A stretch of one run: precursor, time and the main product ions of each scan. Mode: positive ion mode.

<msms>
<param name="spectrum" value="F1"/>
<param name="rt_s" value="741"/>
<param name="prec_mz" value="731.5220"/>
<moz>98.9831 125.0001 184.0735 185.0752 313.2716 339.2861 727.4990 728.5242 729.5269</moz>
<int>2 3 100 4 2 3 1 4 2</int>
</msms>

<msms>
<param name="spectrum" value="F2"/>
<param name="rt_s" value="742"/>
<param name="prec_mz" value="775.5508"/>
<moz>146.9834 184.0737 185.0809 247.2415 265.2503 313.2753 339.2904 340.2935 341.3026 433.2333 459.2492 601.5207 602.5245 760.5918 761.5942 771.5226 772.5214 773.5226</moz>
<int>6 100 6 5 5 4 87 20 9 8 7 5 4 6 4 17 17 9</int>
</msms>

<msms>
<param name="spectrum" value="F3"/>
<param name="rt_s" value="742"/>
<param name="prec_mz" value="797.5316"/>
<moz>111.1201 146.9832 184.0730 195.0030 339.2892 340.2951 341.2973 361.2716 441.2378 459.2485 460.2520 463.2161 782.5693 794.5050 794.6016 795.5195 795.6129 797.5330</moz>
<int>10 13 91 25 86 58 15 10 11 94 12 12 13 14 23 27 25 100</int>
</msms>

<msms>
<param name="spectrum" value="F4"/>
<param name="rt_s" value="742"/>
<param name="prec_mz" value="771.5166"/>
<moz>109.1047 146.9827 184.0736 185.0763 195.0045 313.2742 314.2762 339.2899 340.2922 415.2273 433.2338 434.2407 459.2437 760.5841 761.5875 768.5728 769.4947 771.5147</moz>
<int>8 11 100 9 9 23 9 65 14 8 18 8 15 17 9 8 11 56</int>
</msms>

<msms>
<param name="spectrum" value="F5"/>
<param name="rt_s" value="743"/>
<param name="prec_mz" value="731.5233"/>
<moz>125.0007 184.0737 185.0771 313.2739 339.2896 727.5175 728.5263 729.5234</moz>
<int>5 100 3 2 2 2 3 2</int>
</msms>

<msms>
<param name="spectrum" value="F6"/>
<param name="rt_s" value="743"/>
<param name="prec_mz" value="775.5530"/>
<moz>125.0002 146.9826 184.0738 185.0786 339.2904 340.2927 341.2962 433.2342 434.2350 459.2471 593.4611 603.5383 757.5577 760.5858 762.5984 771.5237 772.5230 773.5306</moz>
<int>6 5 75 6 100 23 5 6 4 9 5 4 4 4 4 17 23 8</int>
</msms>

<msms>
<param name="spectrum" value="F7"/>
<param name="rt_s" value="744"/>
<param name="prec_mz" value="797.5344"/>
<moz>146.9834 184.0737 185.0766 195.0027 265.2531 339.2897 340.2926 341.2971 438.2025 441.2401 459.2497 460.2538 793.4969 794.5031 794.6040 795.5225 795.6147 797.5369</moz>
<int>13 100 7 22 7 75 69 12 9 8 88 16 7 11 20 12 15 81</int>
</msms>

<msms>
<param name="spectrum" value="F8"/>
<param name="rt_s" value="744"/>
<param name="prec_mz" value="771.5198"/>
<moz>146.9838 176.9930 184.0732 185.0759 195.0033 313.2736 314.2794 339.2901 340.2927 433.2332 441.2442 459.2491 629.5534 756.5579 760.5895 761.5909 768.5678 771.5205</moz>
<int>17 7 100 7 11 38 15 56 19 24 7 12 7 9 17 11 7 71</int>
</msms>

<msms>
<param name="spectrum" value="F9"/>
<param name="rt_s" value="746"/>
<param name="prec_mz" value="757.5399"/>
<moz>124.9996 146.9814 184.0736 185.0754 339.2862 754.5349 755.5404</moz>
<int>3 1 100 4 2 2 1</int>
</msms>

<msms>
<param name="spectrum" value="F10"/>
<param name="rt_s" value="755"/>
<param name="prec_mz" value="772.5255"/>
<moz>146.9810 184.0731 195.0039 265.2494 313.2718 337.2731 339.2892 340.2941 341.3036 459.2544 577.5076 603.5312 739.5299 740.5322 760.5931 761.5922 770.5938 772.5312</moz>
<int>12 57 5 4 5 10 100 11 6 5 4 4 8 5 11 6 6 9</int>
</msms>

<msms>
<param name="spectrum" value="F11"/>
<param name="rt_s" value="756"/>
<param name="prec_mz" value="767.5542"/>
<moz>146.9822 184.0745 185.0780 186.0744 195.0019 313.2741 314.2785 339.2895 433.2255 575.5023 577.5173 578.5184 623.5166 713.5183 731.5292 749.5211 752.5247 763.5928</moz>
<int>17 100 10 9 13 38 11 32 9 20 15 9 9 9 12 10 16 16</int>
</msms>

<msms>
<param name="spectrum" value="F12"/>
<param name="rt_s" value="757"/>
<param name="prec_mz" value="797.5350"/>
<moz>184.0732 185.0770 195.0025 198.9746 339.2899 340.2933 341.2979 441.2394 459.2506 460.2527 461.2641 740.5314 760.5881 782.5724 794.6073 795.5002 795.6244 797.5336</moz>
<int>100 10 10 12 47 34 17 26 58 12 10 10 10 10 12 12 12 78</int>
</msms>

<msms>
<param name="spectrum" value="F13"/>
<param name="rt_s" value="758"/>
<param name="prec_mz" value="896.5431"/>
<moz>146.9814 165.0921 166.0929 184.0717 205.1266 219.1358 220.1430 233.1534 303.2305 429.3741 430.3748 431.3846 623.5111 645.4870 646.4984 769.4679 828.5562 896.5562</moz>
<int>11 34 8 6 5 9 6 9 7 100 45 12 6 10 6 5 9 7</int>
</msms>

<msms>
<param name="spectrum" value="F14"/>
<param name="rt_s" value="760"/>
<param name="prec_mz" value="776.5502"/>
<moz>124.9995 146.9788 155.0056 184.0732 195.0009 337.2796 339.2874 340.2929 341.2963 578.5293 645.4816 730.5431 739.5207 752.5261 772.5233 773.5237 774.6183 776.5566</moz>
<int>2 3 2 100 6 3 22 7 6 2 2 3 3 3 11 4 3 4</int>
</msms>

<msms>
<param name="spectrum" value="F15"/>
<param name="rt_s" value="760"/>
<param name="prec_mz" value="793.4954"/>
<moz>146.9807 184.0734 185.0759 198.9743 216.9850 337.2751 339.2886 340.2911 341.3050 342.3047 603.5373 739.5270 740.5322 758.5453 761.5980 782.5725 789.6246 793.4980</moz>
<int>5 59 10 53 5 15 100 20 16 7 9 22 11 5 6 9 5 60</int>
</msms>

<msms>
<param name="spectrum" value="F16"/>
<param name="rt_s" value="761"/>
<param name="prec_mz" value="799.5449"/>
<moz>124.9995 146.9801 184.0727 195.0022 339.2893 341.3019 441.2375 459.2479 460.2499 533.2870 619.4720 628.5305 655.5574 744.4844 796.6270 797.5309 797.6276 799.5334</moz>
<int>12 14 100 14 26 14 22 32 12 10 13 9 12 8 9 67 12 14</int>
</msms>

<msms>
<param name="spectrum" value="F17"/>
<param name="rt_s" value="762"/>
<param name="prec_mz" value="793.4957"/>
<moz>146.9813 155.0097 184.0721 198.9737 216.9845 337.2749 338.2748 339.2877 340.2934 341.3015 603.5302 604.5360 739.5311 740.5197 757.5381 782.5614 789.6007 793.4933</moz>
<int>14 7 67 57 5 9 6 100 32 11 16 11 12 12 6 7 7 54</int>
</msms>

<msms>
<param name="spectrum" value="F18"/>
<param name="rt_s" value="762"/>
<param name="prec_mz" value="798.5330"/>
<moz>146.9807 184.0728 185.0751 195.0000 198.9736 339.2885 340.2901 341.2987 441.2404 459.2450 460.2486 656.5911 760.5843 783.5612 794.4945 795.5040 796.6089 798.5375</moz>
<int>26 100 11 14 11 20 9 13 9 30 9 8 10 9 13 13 14 29</int>
</msms>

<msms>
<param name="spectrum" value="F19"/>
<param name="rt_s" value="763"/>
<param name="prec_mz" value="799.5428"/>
<moz>146.9813 184.0725 185.0754 195.0014 339.2899 441.2365 459.2414 597.4778 619.4642 627.5414 655.5584 656.5695 743.4729 795.4940 795.6075 796.6137 797.5265 799.5313</moz>
<int>44 100 18 24 12 14 41 13 23 8 10 13 9 15 9 14 98 12</int>
</msms>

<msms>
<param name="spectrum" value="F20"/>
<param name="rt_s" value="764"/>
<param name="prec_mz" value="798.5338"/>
<moz>146.9808 184.0720 195.0026 198.9736 339.2881 441.2331 459.2462 619.4669 655.5667 782.5640 783.5596 794.4929 794.6055 795.5015 795.6231 796.5370 796.5973 798.5370</moz>
<int>29 100 38 14 20 17 17 20 16 11 13 12 14 14 15 13 11 25</int>
</msms>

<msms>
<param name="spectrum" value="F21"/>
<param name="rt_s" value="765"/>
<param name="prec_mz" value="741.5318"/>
<moz>109.1024 146.9829 164.0079 184.0711 195.0022 239.2368 313.2704 551.5027 552.5062 553.5093 599.5056 600.5095 601.5142 726.5075 730.5264 731.5540 739.5328 741.5312</moz>
<int>10 7 6 56 6 12 9 100 58 18 21 10 6 6 9 7 7 9</int>
</msms>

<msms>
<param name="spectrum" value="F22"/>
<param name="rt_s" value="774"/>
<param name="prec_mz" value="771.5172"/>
<moz>146.9838 176.9896 184.0730 195.0028 196.0078 339.2892 340.2945 577.5198 578.5245 579.5260 580.5298 603.5384 756.5454 757.5555 760.5820 761.5900 769.5594 771.5181</moz>
<int>10 5 52 100 7 8 7 14 38 23 5 6 6 5 13 5 7 95</int>
</msms>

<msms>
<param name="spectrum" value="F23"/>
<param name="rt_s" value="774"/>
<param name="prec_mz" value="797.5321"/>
<moz>146.9829 184.0728 185.0767 195.0030 198.9729 339.2915 340.2906 459.2458 603.5351 604.5359 605.5419 655.5699 656.5641 793.4924 794.4977 794.6100 795.5126 797.5325</moz>
<int>10 63 14 78 24 8 8 9 18 49 34 15 11 16 26 8 9 100</int>
</msms>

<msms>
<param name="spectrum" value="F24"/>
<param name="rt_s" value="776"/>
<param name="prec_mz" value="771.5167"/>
<moz>146.9802 176.9889 184.0732 195.0037 239.2370 339.2919 340.2984 441.2421 515.2673 577.5221 578.5222 579.5252 752.5261 756.5644 757.5584 760.5928 768.5723 771.5179</moz>
<int>6 10 62 87 5 6 4 4 5 24 51 32 5 8 5 6 4 100</int>
</msms>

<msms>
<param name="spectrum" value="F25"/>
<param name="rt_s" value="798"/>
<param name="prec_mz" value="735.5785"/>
<moz>125.0001 184.0740 185.0753 186.0858 239.2366 313.2759 361.2726 599.5078 731.5488 732.5605 733.5302 735.5814</moz>
<int>4 100 7 3 4 8 3 27 5 4 5 20</int>
</msms>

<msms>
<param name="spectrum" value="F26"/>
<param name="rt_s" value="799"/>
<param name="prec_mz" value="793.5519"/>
<moz>146.9820 184.0751 195.0021 198.9757 339.2902 340.2993 341.3059 342.3006 603.5380 604.5408 605.5548 606.5555 651.5305 655.5593 666.5036 725.5565 790.5571 791.5464</moz>
<int>7 31 29 9 20 10 18 7 100 58 20 9 13 8 8 9 10 12</int>
</msms>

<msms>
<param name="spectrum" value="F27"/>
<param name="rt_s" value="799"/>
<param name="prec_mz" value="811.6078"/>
<moz>125.0011 146.9818 147.9862 184.0739 185.0767 186.0759 208.0022 264.2701 265.2512 603.5388 604.5397 625.5201 626.5217 630.6232 807.5828 808.5864 809.5914 811.6074</moz>
<int>10 55 6 100 19 7 6 18 6 14 8 19 17 9 8 88 69 10</int>
</msms>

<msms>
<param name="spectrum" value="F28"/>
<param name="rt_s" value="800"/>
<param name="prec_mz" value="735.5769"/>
<moz>119.0875 125.0031 131.0900 184.0736 185.0764 313.2726 376.2777 599.5043 731.5477 732.5399 735.5756</moz>
<int>7 5 3 100 10 8 4 45 7 9 24</int>
</msms>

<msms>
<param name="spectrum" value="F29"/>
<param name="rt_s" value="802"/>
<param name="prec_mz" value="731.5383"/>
<moz>124.9977 146.9812 184.0726 185.0776 313.2705 337.2831 339.2791 728.5229 729.5284 731.5388</moz>
<int>4 4 100 7 3 2 2 2 3 21</int>
</msms>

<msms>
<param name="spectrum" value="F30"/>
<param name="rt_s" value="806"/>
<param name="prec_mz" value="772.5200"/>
<moz>146.9805 184.0725 185.0778 195.0027 226.9436 385.2729 386.2703 390.2780 627.5189 629.4970 633.5188 728.4736 756.5546 761.5859 768.5536 769.5523 770.5099 772.5169</moz>
<int>6 100 9 13 5 16 4 7 5 7 6 4 5 4 20 24 27 16</int>
</msms>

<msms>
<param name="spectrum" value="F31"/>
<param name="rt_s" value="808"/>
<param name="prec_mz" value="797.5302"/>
<moz>146.9805 184.0723 195.0026 339.2896 340.2881 341.3043 342.3039 459.2473 461.2558 543.4902 603.5259 604.5289 606.5297 655.5711 794.4999 794.6053 795.6019 797.5245</moz>
<int>15 100 37 34 27 37 14 11 11 10 11 10 9 10 10 33 10 27</int>
</msms>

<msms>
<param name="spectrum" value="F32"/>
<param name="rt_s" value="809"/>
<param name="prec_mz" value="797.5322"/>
<moz>146.9822 184.0731 195.0012 198.9744 339.2891 340.2926 341.3058 342.3092 459.2484 461.2630 604.5389 655.5454 782.5641 794.5096 794.5978 795.5121 795.5995 797.5330</moz>
<int>17 100 30 8 35 15 40 18 13 8 10 10 9 9 15 9 13 34</int>
</msms>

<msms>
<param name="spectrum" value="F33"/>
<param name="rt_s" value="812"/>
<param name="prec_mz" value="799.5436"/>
<moz>120.9669 146.9819 184.0728 195.0041 339.2905 340.2952 341.3022 342.3044 443.2532 459.2478 461.2647 462.2634 782.5699 796.5215 796.6177 797.5260 797.6044 799.5443</moz>
<int>9 16 100 18 24 13 25 8 11 32 15 9 8 10 13 31 8 35</int>
</msms>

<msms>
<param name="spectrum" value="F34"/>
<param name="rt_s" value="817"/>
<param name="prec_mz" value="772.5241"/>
<moz>146.9808 164.0086 184.0728 185.0754 195.0033 226.9519 279.2631 313.2841 385.2758 390.2759 627.5170 633.5266 760.5871 768.5540 769.5566 770.5054 770.5605 772.5173</moz>
<int>12 7 100 12 13 8 8 8 11 7 6 7 6 18 18 18 17 11</int>
</msms>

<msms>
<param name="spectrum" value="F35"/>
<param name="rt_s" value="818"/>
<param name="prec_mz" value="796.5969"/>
<moz>146.9811 184.0727 195.0024 339.2879 341.3018 342.3075 459.2493 461.2611 604.5382 725.5553 741.5388 782.5650 783.5763 793.4983 794.4895 794.5507 794.5999 796.5959</moz>
<int>16 100 25 87 53 17 17 13 17 19 22 17 13 12 16 13 21 15</int>
</msms>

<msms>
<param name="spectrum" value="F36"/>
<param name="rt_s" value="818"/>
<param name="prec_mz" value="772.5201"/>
<moz>119.0848 146.9797 164.0070 184.0731 185.0762 194.9988 226.9494 313.2682 385.2732 487.2212 498.8936 725.5532 756.5340 768.5506 769.5510 770.5075 770.5721 772.5190</moz>
<int>7 11 6 100 9 12 9 10 9 6 6 6 8 14 21 15 15 9</int>
</msms>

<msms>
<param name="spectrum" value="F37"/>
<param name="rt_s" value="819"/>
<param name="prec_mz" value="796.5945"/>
<moz>184.0731 185.0744 195.0040 339.2879 340.2903 341.3018 342.3067 459.2534 461.2589 603.5345 604.5299 741.5410 742.5478 778.5519 782.5483 793.5380 794.5135 794.5936</moz>
<int>100 12 22 92 26 57 20 12 17 15 12 25 12 13 15 12 14 18</int>
</msms>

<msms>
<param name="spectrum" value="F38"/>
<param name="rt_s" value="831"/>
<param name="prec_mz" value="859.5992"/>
<moz>146.9803 184.0719 185.0753 542.4946 543.4863 645.4617 666.4761 725.5483 726.5624 804.5448 828.5315 855.5756 856.5809 856.7194 859.6069</moz>
<int>13 100 11 11 5 5 8 12 7 4 5 8 5 5 16</int>
</msms>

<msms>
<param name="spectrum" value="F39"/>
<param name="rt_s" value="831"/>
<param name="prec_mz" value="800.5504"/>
<moz>146.9807 184.0714 194.9991 263.2362 339.2827 341.3075 441.2401 443.2559 459.2529 461.2585 599.5030 621.4852 745.4750 779.5409 782.5625 786.5812 796.5587 800.5507</moz>
<int>47 100 13 8 12 12 11 19 16 15 14 26 14 9 8 10 9 32</int>
</msms>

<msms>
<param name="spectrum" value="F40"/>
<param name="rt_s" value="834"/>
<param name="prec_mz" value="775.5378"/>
<moz>121.1016 146.9809 184.0714 185.0826 313.2665 339.2859 341.3025 385.2735 441.2381 463.2099 573.4870 595.4684 596.4708 719.4583 720.4534 752.5202 756.5555 775.5475</moz>
<int>10 95 100 13 10 15 14 13 10 16 36 64 12 17 10 14 15 13</int>
</msms>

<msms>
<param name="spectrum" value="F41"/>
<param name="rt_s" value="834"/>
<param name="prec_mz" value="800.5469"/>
<moz>146.9809 184.0711 185.0730 313.2635 441.2363 443.2563 459.2533 461.2605 599.4974 600.5043 621.4830 622.4745 725.5422 745.4824 778.5247 782.5632 797.6080 800.5387</moz>
<int>88 100 10 11 14 14 10 12 27 10 47 10 14 17 18 20 15 15</int>
</msms>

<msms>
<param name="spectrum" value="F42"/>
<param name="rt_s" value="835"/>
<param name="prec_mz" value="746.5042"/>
<moz>125.0002 146.9791 164.0057 184.0709 185.0738 279.2658 364.2531 385.2687 508.2894 601.5108 605.4857 607.4990 609.5127 703.4517 714.5132 742.5121 744.5474 746.5070</moz>
<int>10 4 9 100 15 7 7 7 4 7 5 5 7 4 4 6 31 34</int>
</msms>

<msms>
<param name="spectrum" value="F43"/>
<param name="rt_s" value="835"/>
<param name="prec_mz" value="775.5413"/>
<moz>146.9797 184.0710 239.2332 339.2846 341.3012 463.2111 573.4892 574.4856 595.4660 596.4658 603.5455 719.4584 720.4646 738.4948 742.5226 752.5089 772.5122 775.5488</moz>
<int>50 100 7 9 14 10 24 10 42 12 7 18 7 9 7 9 16 14</int>
</msms>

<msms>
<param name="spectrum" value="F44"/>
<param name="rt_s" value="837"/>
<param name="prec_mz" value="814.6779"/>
<moz>124.9980 146.9805 184.0717 185.0721 186.0754 207.9928 622.4755 752.5041 755.5161 756.5530 778.5223 779.5329 804.5507 805.5496 810.5851 811.5970 812.6059 814.6811</moz>
<int>4 10 100 8 4 3 2 3 2 5 4 3 7 3 9 6 11 12</int>
</msms>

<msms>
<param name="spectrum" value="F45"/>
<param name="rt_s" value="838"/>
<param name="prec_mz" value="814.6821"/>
<moz>124.9988 146.9802 184.0726 185.0751 186.0810 207.9957 621.4926 752.5059 756.5474 757.5350 778.5483 804.5568 805.5468 810.5862 811.5029 811.5947 812.6104 814.6753</moz>
<int>3 10 100 11 3 2 2 2 3 2 2 10 3 5 3 3 8 9</int>
</msms>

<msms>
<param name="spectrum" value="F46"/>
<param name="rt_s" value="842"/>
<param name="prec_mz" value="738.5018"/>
<moz>120.9651 125.0002 146.9813 164.0069 184.0719 185.0755 263.2392 313.2713 576.5060 597.4874 599.4990 601.5197 681.4528 725.5546 734.5627 735.5681 736.5684 738.5023</moz>
<int>7 6 11 11 100 14 6 6 6 8 13 29 5 6 24 18 11 38</int>
</msms>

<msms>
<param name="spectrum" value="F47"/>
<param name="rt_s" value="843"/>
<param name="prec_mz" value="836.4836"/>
<moz>146.9814 167.9798 184.0726 599.5209 621.4888 725.5428 767.5387 768.4908 769.4931 782.5751 794.5173 804.5527 805.5622 832.5785 833.5870 834.5396 834.5923 836.4823</moz>
<int>34 8 100 9 14 15 8 50 19 14 8 45 31 10 9 19 26 17</int>
</msms>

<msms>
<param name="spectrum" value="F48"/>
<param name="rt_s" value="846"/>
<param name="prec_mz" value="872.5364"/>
<moz>146.9824 184.0726 239.2348 313.2731 489.2338 599.5064 600.5068 621.4834 622.4876 623.4869 745.4781 746.4760 747.4716 804.5510 805.5517 806.5545 808.5815 872.5361</moz>
<int>51 8 7 16 7 18 7 75 32 11 27 12 6 80 39 20 9 100</int>
</msms>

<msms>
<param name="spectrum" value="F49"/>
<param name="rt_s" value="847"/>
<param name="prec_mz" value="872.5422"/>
<moz>119.0876 146.9822 313.2729 441.2383 490.2331 599.5043 600.5037 601.5120 621.4849 622.4902 623.4927 745.4818 746.4735 804.5537 805.5551 806.5637 808.5804 872.5376</moz>
<int>6 62 15 5 5 18 6 5 78 37 10 34 23 93 52 22 11 100</int>
</msms>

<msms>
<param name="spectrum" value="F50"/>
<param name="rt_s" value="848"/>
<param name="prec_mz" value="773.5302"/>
<moz>120.9672 125.0010 146.9815 164.0097 167.9830 176.9888 184.0734 185.0753 631.5020 740.5311 746.5193 767.5461 768.4766 769.4985 770.5030 770.5724 771.5681 773.5273</moz>
<int>6 5 7 10 6 9 100 7 5 8 10 6 6 12 8 22 10 27</int>
</msms>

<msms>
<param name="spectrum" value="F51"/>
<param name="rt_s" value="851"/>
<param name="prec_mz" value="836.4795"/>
<moz>146.9813 184.0723 226.9520 621.4806 622.4853 653.5990 725.5504 747.4870 748.4825 768.4925 769.4896 782.5693 804.5492 805.5437 833.5854 834.5292 834.5949 836.4769</moz>
<int>27 100 26 25 13 14 13 26 18 96 37 28 40 30 15 40 32 57</int>
</msms>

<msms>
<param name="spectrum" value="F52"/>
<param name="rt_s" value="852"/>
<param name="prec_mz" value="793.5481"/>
<moz>146.9802 184.0735 185.0743 341.3013 605.5513 606.5493 607.5515 621.4841 622.4869 666.4785 725.5551 745.4734 746.4763 782.5700 783.5704 790.5656 791.5716 793.5496</moz>
<int>5 100 6 4 12 17 4 8 4 8 11 6 4 17 13 9 11 11</int>
</msms>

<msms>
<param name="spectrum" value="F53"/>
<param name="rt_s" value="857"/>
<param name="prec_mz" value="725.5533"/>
<moz>119.0849 131.0849 146.9803 184.0704 269.2214 279.2684 280.2662 361.2700 362.2746 364.2593 484.2646 485.2820 542.4894 543.4987 583.5093 666.4816 667.5038 725.5527</moz>
<int>7 8 47 13 7 7 6 36 9 21 7 12 65 28 17 16 8 100</int>
</msms>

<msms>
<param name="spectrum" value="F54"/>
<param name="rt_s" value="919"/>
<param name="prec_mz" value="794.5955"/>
<moz>146.9808 184.0726 185.0758 186.0761 542.4879 543.4986 544.5018 599.5040 605.5483 606.5483 621.4925 666.4927 725.5510 726.5607 782.5686 783.5746 792.5864 794.6036</moz>
<int>8 100 7 5 5 6 4 5 6 6 5 4 11 7 20 11 14 18</int>
</msms>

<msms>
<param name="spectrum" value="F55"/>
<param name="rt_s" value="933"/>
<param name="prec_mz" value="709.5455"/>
<moz>125.0003 184.0733 185.0760 186.0760 705.5782 706.5355 707.5392 709.5448</moz>
<int>3 100 9 2 1 33 24 1</int>
</msms>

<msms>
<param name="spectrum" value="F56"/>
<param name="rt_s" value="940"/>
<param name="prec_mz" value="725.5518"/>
<moz>109.1013 146.9812 184.0711 211.2022 266.2842 361.2707 362.2767 364.2564 441.2377 484.2816 523.4693 542.4888 543.4923 545.4534 583.5110 666.4785 669.4453 725.5518</moz>
<int>8 100 28 10 7 26 13 15 6 7 44 29 11 19 9 8 11 43</int>
</msms>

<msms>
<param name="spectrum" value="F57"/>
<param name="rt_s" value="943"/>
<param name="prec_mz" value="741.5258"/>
<moz>146.9790 162.9506 184.0709 185.0751 571.4689 573.4818 599.5001 600.5048 601.5165 602.5205 603.5348 667.4717 669.4282 695.4581 727.5410 728.5132 729.5144 732.5479</moz>
<int>7 6 100 8 8 7 9 7 47 9 7 7 8 5 7 16 8 6</int>
</msms>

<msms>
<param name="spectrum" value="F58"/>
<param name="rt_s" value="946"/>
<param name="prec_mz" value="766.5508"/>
<moz>146.9817 184.0731 185.0752 549.4896 622.4734 625.5161 647.5100 706.5374 707.5385 725.5572 728.5204 729.5226 732.5376 754.5347 755.5409 762.5811 764.5477 764.5629</moz>
<int>10 100 11 6 4 6 4 10 9 4 23 8 8 8 4 4 7 8</int>
</msms>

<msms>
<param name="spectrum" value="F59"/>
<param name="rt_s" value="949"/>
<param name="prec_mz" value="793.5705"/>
<moz>146.9849 184.0740 185.0764 186.0772 605.5536 606.5601 621.4966 666.4816 669.4491 728.5308 729.5263 732.5410 754.5333 755.5381 782.5748 783.5739 790.5691 791.5811</moz>
<int>4 100 8 5 26 11 5 3 5 9 3 4 4 4 10 5 6 9</int>
</msms>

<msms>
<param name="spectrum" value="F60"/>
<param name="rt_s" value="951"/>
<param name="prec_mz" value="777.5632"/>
<moz>146.9821 184.0731 185.0777 361.2700 549.4934 571.4634 621.4810 647.4944 719.4572 728.5230 729.5275 730.5217 732.5510 754.5304 755.5402 774.6292 775.6050 777.5521</moz>
<int>11 100 3 6 4 3 3 3 3 7 3 3 3 13 5 3 3 6</int>
</msms>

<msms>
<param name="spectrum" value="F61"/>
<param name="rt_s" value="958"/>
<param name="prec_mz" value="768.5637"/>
<moz>146.9822 163.1468 184.0734 185.0763 549.4875 571.4794 597.4906 622.4934 627.5339 628.5362 728.5264 732.5571 733.5522 754.5427 755.5425 756.5473 758.5897 766.5759</moz>
<int>18 4 100 8 3 4 3 5 5 9 7 10 6 18 11 3 4 7</int>
</msms>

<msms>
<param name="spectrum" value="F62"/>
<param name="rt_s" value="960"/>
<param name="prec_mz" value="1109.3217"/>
<moz>146.9841 184.0735 669.4521 695.4647 697.4879 706.5432 725.5554 728.5236 729.5274 730.5329 732.5551 733.5705 754.5379 755.5389 756.5530 757.5541 780.5659 1109.3230</moz>
<int>7 62 14 21 7 10 9 20 8 6 64 32 100 50 16 9 12 7</int>
</msms>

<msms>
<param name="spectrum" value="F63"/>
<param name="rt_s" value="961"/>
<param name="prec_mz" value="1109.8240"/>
<moz>184.0733 439.2131 571.4700 695.4683 696.4669 703.5808 706.5491 707.5452 728.5294 729.5238 732.5558 733.5590 734.5686 754.5385 755.5444 756.5521 780.5591 781.5587</moz>
<int>100 8 7 14 9 7 12 6 19 15 53 30 15 77 47 17 10 8</int>
</msms>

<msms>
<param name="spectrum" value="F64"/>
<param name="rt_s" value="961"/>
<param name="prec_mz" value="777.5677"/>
<moz>125.0015 146.9826 184.0735 387.2896 389.3018 392.2939 549.4872 575.5096 597.4844 621.4911 695.4568 728.5287 732.5583 754.5344 755.5447 756.5391 774.6202 777.5692</moz>
<int>8 22 100 4 6 4 5 5 6 4 4 6 7 16 8 4 5 6</int>
</msms>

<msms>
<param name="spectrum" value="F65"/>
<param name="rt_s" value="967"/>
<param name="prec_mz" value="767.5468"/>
<moz>146.9809 184.0734 185.0788 549.4923 571.4679 575.5035 597.4874 598.4893 627.5303 695.4575 721.4747 728.5269 732.5474 733.5566 754.5340 755.5387 756.5331 758.5689</moz>
<int>17 100 11 8 9 6 5 4 9 8 5 4 18 4 33 11 5 8</int>
</msms>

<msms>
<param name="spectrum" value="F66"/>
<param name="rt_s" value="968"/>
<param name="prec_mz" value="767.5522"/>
<moz>146.9814 184.0738 185.0795 549.4874 571.4723 597.4910 598.4944 599.5031 627.5312 695.4638 721.4827 722.4926 732.5556 733.5670 754.5411 755.5445 758.5653 759.5757</moz>
<int>19 100 6 5 9 6 6 5 5 6 6 6 6 4 31 11 18 9</int>
</msms>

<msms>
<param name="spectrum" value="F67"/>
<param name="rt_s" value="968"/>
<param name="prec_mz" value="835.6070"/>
<moz>124.9975 146.9820 184.0731 185.0788 186.0819 208.0010 571.4598 648.5005 651.5336 652.6144 653.5478 653.6003 780.5595 822.5291 831.5678 832.5855 833.6129 835.6084</moz>
<int>6 6 100 4 3 2 3 4 5 6 4 3 7 3 3 6 4 13</int>
</msms>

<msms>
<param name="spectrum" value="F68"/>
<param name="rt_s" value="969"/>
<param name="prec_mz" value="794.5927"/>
<moz>125.0000 146.9820 184.0733 185.0778 605.5497 606.5526 607.5544 651.5323 652.5386 754.5339 755.5481 758.5693 780.5471 781.5527 782.5408 790.5809 792.5875 794.5998</moz>
<int>4 10 100 4 27 10 4 7 4 4 4 4 9 4 3 3 15 6</int>
</msms>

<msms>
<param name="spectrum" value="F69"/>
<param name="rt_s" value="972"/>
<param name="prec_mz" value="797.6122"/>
<moz>135.1201 146.9805 184.0730 185.0753 195.0028 339.2839 597.4903 605.5548 606.5546 754.5417 758.5685 759.5753 780.5522 781.5548 786.5923 793.5876 794.5990 795.6097</moz>
<int>4 8 100 8 14 4 7 29 20 8 5 7 13 5 4 5 10 8</int>
</msms>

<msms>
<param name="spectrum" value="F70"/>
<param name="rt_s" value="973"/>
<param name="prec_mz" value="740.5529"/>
<moz>124.9999 135.1115 146.9816 184.0729 185.0758 378.2793 549.4984 597.5209 601.5163 703.5821 706.5339 727.5882 728.5239 732.5494 733.5484 736.5670 738.5400 740.5601</moz>
<int>5 4 18 100 7 5 5 4 8 4 7 5 15 12 10 5 6 12</int>
</msms>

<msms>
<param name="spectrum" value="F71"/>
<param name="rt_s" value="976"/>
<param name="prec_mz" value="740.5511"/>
<moz>124.9996 146.9805 163.1537 184.0718 185.0752 280.2984 361.2742 362.2718 378.2751 597.5195 601.5148 706.5373 728.5206 732.5521 733.5634 736.5782 738.5382 740.5499</moz>
<int>6 15 6 100 11 4 8 6 6 5 12 19 9 6 5 5 5 12</int>
</msms>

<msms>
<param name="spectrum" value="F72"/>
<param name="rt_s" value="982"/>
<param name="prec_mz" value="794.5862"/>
<moz>124.9994 146.9817 184.0716 185.0757 265.2526 575.4995 597.4845 605.5488 606.5493 652.5327 728.5121 758.5721 780.5477 781.5507 782.5598 790.5367 792.5703 794.5947</moz>
<int>4 13 100 7 5 5 5 34 13 5 3 7 10 7 5 4 8 12</int>
</msms>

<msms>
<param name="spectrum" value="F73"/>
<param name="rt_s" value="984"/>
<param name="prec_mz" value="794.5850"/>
<moz>125.0010 146.9811 184.0728 185.0746 339.2858 341.3025 597.4865 605.5463 606.5539 607.5526 728.5215 758.5704 780.5525 781.5511 782.5574 790.5501 791.5378 792.5840</moz>
<int>4 14 100 8 10 4 5 36 22 5 4 5 18 9 5 6 4 11</int>
</msms>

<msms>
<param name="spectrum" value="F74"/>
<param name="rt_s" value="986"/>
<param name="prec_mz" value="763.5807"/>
<moz>124.9998 184.0730 185.0760 186.0765 759.5696 760.5740 761.5797</moz>
<int>3 100 14 3 21 20 7</int>
</msms>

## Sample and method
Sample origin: Homo sapiens
Instrument: maXis
Material: lung tissue
Extract: ethyl acetate:methanol:water 2:2:1
Clinical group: cystic fibrosis
Title: Cystic Fibrosis Human lung tissue
Keywords: cystic fibrosis, human tissue, lung
MassIVE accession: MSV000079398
